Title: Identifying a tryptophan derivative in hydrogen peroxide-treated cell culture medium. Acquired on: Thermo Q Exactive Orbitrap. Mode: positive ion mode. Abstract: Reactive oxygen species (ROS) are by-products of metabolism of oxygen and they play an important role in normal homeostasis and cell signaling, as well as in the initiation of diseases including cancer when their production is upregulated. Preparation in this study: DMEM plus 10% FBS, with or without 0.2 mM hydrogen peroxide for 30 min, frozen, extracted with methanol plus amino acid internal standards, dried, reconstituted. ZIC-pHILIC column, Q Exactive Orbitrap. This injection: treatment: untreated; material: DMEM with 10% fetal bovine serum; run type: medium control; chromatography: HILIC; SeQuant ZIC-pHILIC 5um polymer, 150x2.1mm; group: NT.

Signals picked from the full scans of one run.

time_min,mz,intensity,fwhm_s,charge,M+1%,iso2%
9.87,174.0622,3.8e4,9,-,-,-
9.87,189.0316,3.5e4,12,-,-,-
9.87,122.0065,3.5e4,13,-,-,-
9.87,131.0161,3.0e4,12,-,-,-
9.87,391.0269,3.0e4,9,-,-,-
9.87,144.9505,2.8e4,15,-,-,-
9.90,155.1541,1.0e5,25,-,-,-
9.90,300.6442,9.0e4,61,-,-,-
9.90,245.0258,8.8e4,13,-,-,-
9.90,228.0142,5.5e4,13,-,-,-
9.90,201.0153,5.5e4,11,-,-,-
9.90,213.0938,2.9e4,5,-,-,-
9.90,170.0961,2.6e4,22,-,-,-
9.92,97.9918,2.4e5,41,-,-,-
9.92,350.1136,1.3e5,22,-,-,-
9.92,160.1078,1.2e5,14,-,-,-
9.92,156.0765,1.0e5,37,-,-,-
9.92,349.1165,8.9e4,22,-,-,-
9.92,406.1307,7.1e4,11,-,-,-
9.92,224.1120,6.6e4,9,-,-,-
9.92,225.9904,4.7e4,12,-,-,-
9.92,299.1091,3.2e4,35,-,-,-
9.94,203.0520,2.7e5,24,1,8,-
9.94,220.0939,1.0e5,12,-,-,-
9.94,277.1279,9.4e4,18,-,-,-
9.94,363.0975,3.6e4,14,-,-,-
9.94,150.1122,2.9e4,45,-,-,-
9.96,97.0401,1.2e5,11,-,-,-
9.98,109.0814,1.0e5,12,-,-,-
9.98,205.0942,4.0e4,12,-,-,-
9.98,163.0712,2.8e4,17,-,-,-
10.01,107.0747,5.1e4,14,-,-,-
10.01,140.9591,2.6e4,11,-,-,-
10.04,80.9484,2.2e5,13,-,-,-
10.04,139.0501,6.7e4,38,-,-,-
10.06,117.0661,7.8e4,11,-,-,-
10.06,212.0368,7.1e4,12,-,-,-
10.06,82.9455,5.9e4,14,-,-,-
10.06,274.0886,5.6e4,7,-,-,-
10.06,127.1231,4.9e4,18,-,-,-
